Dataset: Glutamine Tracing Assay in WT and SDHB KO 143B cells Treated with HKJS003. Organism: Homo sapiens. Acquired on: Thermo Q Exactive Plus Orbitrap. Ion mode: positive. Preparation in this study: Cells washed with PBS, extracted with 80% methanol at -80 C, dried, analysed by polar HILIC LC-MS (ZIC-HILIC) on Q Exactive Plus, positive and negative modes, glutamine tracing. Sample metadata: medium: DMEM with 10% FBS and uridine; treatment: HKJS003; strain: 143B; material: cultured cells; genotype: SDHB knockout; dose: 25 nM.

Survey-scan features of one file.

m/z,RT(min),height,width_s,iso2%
105.063,5.32,3.2e4,9,-
227.164,5.32,3.2e4,25,-
174.076,5.32,3.2e4,9,-
185.165,5.32,2.8e4,10,-
89.060,5.32,2.8e4,13,-
280.162,5.32,2.5e4,23,-
192.066,5.34,3.5e5,13,-
94.066,5.34,2.0e5,16,-
203.103,5.34,1.1e5,16,-
132.090,5.34,7.8e4,17,-
267.135,5.34,5.7e4,14,-
75.094,5.34,4.8e4,49,-
186.076,5.34,4.4e4,23,-
136.112,5.34,3.6e4,40,-
236.149,5.34,3.5e4,9,-
133.064,5.34,3.4e4,23,-
157.061,5.34,3.3e4,13,-
120.045,5.34,3.0e4,9,-
747.609,5.36,6.3e4,37,-
215.158,5.36,5.2e4,33,-
385.178,5.36,4.7e4,94,-
383.218,5.36,4.6e4,27,-
377.229,5.36,4.1e4,37,-
610.184,5.36,4.0e4,25,-
217.118,5.36,3.1e4,11,-
163.087,5.36,3.1e4,10,-
132.123,5.36,3.0e4,7,-
203.082,5.39,2.8e5,16,-
136.076,5.39,1.4e5,16,-
146.060,5.39,9.1e4,14,-
261.043,5.39,8.3e4,13,-
400.244,5.39,6.4e4,16,-
718.575,5.39,6.0e4,22,-
551.632,5.39,5.7e4,32,-
95.086,5.39,5.3e4,107,-
326.193,5.39,5.2e4,26,-
241.180,5.39,5.1e4,69,-
155.081,5.39,4.9e4,29,-
744.590,5.39,4.4e4,10,-
168.138,5.39,4.1e4,20,-
251.201,5.39,4.0e4,22,-
159.100,5.39,3.7e4,22,-
175.119,5.39,3.4e4,13,-
212.118,5.39,2.7e4,25,-
144.102,5.41,2.7e5,20,-
154.084,5.41,1.8e5,14,-
210.079,5.41,1.4e5,14,-
183.113,5.41,1.4e5,14,-
107.967,5.41,1.3e5,16,-
761.588,5.41,1.2e5,22,-
175.087,5.41,8.4e4,13,-
319.116,5.41,7.1e4,13,-
231.074,5.41,6.6e4,11,-
135.103,5.41,6.6e4,11,-
148.994,5.41,6.1e4,11,-
150.078,5.41,5.5e4,13,-
272.070,5.41,5.0e4,23,-
429.198,5.41,4.5e4,6,-
167.107,5.41,4.3e4,42,-
154.098,5.41,4.0e4,20,-
126.103,5.41,3.8e4,17,-
215.094,5.41,3.4e4,14,-
253.156,5.44,7.3e4,19,-
319.055,5.44,7.0e4,14,-
127.123,5.44,6.1e4,24,-
341.098,5.44,5.2e4,23,-
74.095,5.44,4.5e4,36,-
217.093,5.44,4.1e4,24,-
622.410,5.44,3.5e4,11,-
733.557,5.44,3.5e4,11,-
156.113,5.44,3.0e4,19,-
168.077,5.46,3.8e5,17,-
335.106,5.46,1.1e5,11,-
370.234,5.46,1.0e5,17,-
271.073,5.46,6.1e4,36,-
248.104,5.46,6.1e4,16,-
262.111,5.46,5.1e4,11,-
245.150,5.46,4.9e4,16,-
416.261,5.46,4.3e4,10,-
774.636,5.46,4.0e4,26,-
377.326,5.46,3.6e4,19,-
89.060,5.46,3.2e4,10,-
194.085,5.48,1.9e5,40,-
177.063,5.48,1.4e5,30,-
329.142,5.48,9.9e4,16,-
277.200,5.48,7.4e4,239,-
126.128,5.48,4.6e4,12,-
151.087,5.48,4.5e4,32,-
201.087,5.48,4.5e4,17,-
86.123,5.48,4.0e4,11,-
163.123,5.48,3.9e4,14,-
190.050,5.48,3.7e4,37,-
163.112,5.48,3.7e4,19,-
161.096,5.48,2.9e4,11,-
134.081,5.48,2.7e4,6,-
139.988,5.51,5.5e4,55,-
420.332,5.51,4.8e4,43,-
142.948,5.51,4.1e4,26,-
189.071,5.51,3.9e4,9,-
95.061,5.53,4.0e5,79,-
121.081,5.53,3.3e5,16,-
152.057,5.53,3.1e5,7,-
85.029,5.53,1.6e5,6,-
162.076,5.53,1.6e5,14,-
225.111,5.53,1.2e5,17,-
198.088,5.53,1.1e5,17,-
165.086,5.53,7.2e4,13,-
387.154,5.53,5.2e4,20,-
355.050,5.53,4.1e4,12,-
224.102,5.53,3.5e4,12,-
167.093,5.56,4.0e5,16,-
167.087,5.56,2.1e5,10,-
241.080,5.56,1.6e5,20,-
163.073,5.56,9.3e4,10,-
247.093,5.56,7.5e4,16,-
179.100,5.56,7.1e4,10,-
158.081,5.56,6.3e4,20,-
85.077,5.56,5.5e4,60,-
286.046,5.56,4.9e4,9,-
365.207,5.56,4.6e4,37,-
246.152,5.56,3.6e4,10,-
132.166,5.56,3.4e4,30,-
208.085,5.58,4.5e5,16,-
225.105,5.58,3.6e5,17,-
271.166,5.58,2.9e5,14,-
270.072,5.58,2.7e5,17,-
208.098,5.58,2.5e5,17,-
247.087,5.58,2.0e5,19,-
128.954,5.58,1.2e5,14,-
212.054,5.58,1.0e5,16,-
388.342,5.58,7.0e4,129,-
124.076,5.58,5.5e4,43,-
112.095,5.58,4.9e4,17,-
263.061,5.58,4.2e4,10,-
204.143,5.58,3.6e4,9,-
87.056,5.58,3.0e4,32,-
162.079,5.58,2.5e4,7,-
219.098,5.60,2.8e5,19,-
76.076,5.60,2.1e5,14,-
177.090,5.60,1.9e5,16,-
268.104,5.60,8.8e4,22,-
213.123,5.60,7.9e4,59,-
166.083,5.60,5.4e4,13,-
125.038,5.60,4.9e4,13,-
265.005,5.60,3.8e4,13,-
91.095,5.60,3.6e4,9,-
135.067,5.63,1.0e5,17,-
169.097,5.63,9.9e4,16,-
82.066,5.63,9.3e4,20,-
145.050,5.63,7.5e4,11,-
126.055,5.63,6.0e4,33,-
88.058,5.63,5.7e4,13,-
119.086,5.63,4.0e4,40,-
252.048,5.63,3.6e4,13,-
131.156,5.63,3.5e4,14,-
88.052,5.63,3.5e4,12,-
290.086,5.65,2.5e5,16,-
86.094,5.65,2.4e5,7,-
306.060,5.65,1.1e5,19,-
177.069,5.65,5.8e4,29,-
163.133,5.65,5.2e4,50,-
264.125,5.65,4.3e4,17,-
195.138,5.65,4.1e4,19,-
80.050,5.68,3.1e5,19,-
180.028,5.68,2.8e5,13,-
357.203,5.68,1.5e5,10,-
154.087,5.68,1.1e5,46,-
174.014,5.68,1.1e5,17,-
135.061,5.68,1.1e5,33,-
132.085,5.68,1.0e5,14,-
300.121,5.68,9.8e4,16,-
132.117,5.68,9.8e4,16,-
200.049,5.68,8.1e4,22,-
186.113,5.68,7.1e4,19,-
156.102,5.68,6.7e4,11,-
263.082,5.68,6.3e4,11,-
86.123,5.68,6.2e4,11,-
130.164,5.68,5.7e4,40,-
174.113,5.68,5.7e4,16,-
292.074,5.68,5.5e4,11,-
512.416,5.68,5.0e4,13,-
424.364,5.68,3.9e4,17,-
85.029,5.70,3.1e5,17,-
140.037,5.70,1.2e5,17,-
269.088,5.70,1.1e5,14,-
205.121,5.70,9.9e4,17,-
132.151,5.70,9.8e4,13,-
294.061,5.70,9.7e4,17,-
174.132,5.70,6.9e4,22,-
337.144,5.70,6.5e4,40,-
147.169,5.70,5.9e4,29,-
74.061,5.72,4.6e5,43,-
134.106,5.72,3.3e5,14,-
158.097,5.72,2.2e5,43,-
132.109,5.72,1.9e5,20,-
139.040,5.72,1.3e5,14,-
106.087,5.72,1.2e5,14,-
132.053,5.72,9.7e4,17,-
147.078,5.72,8.1e4,26,-
132.120,5.72,8.0e4,10,-
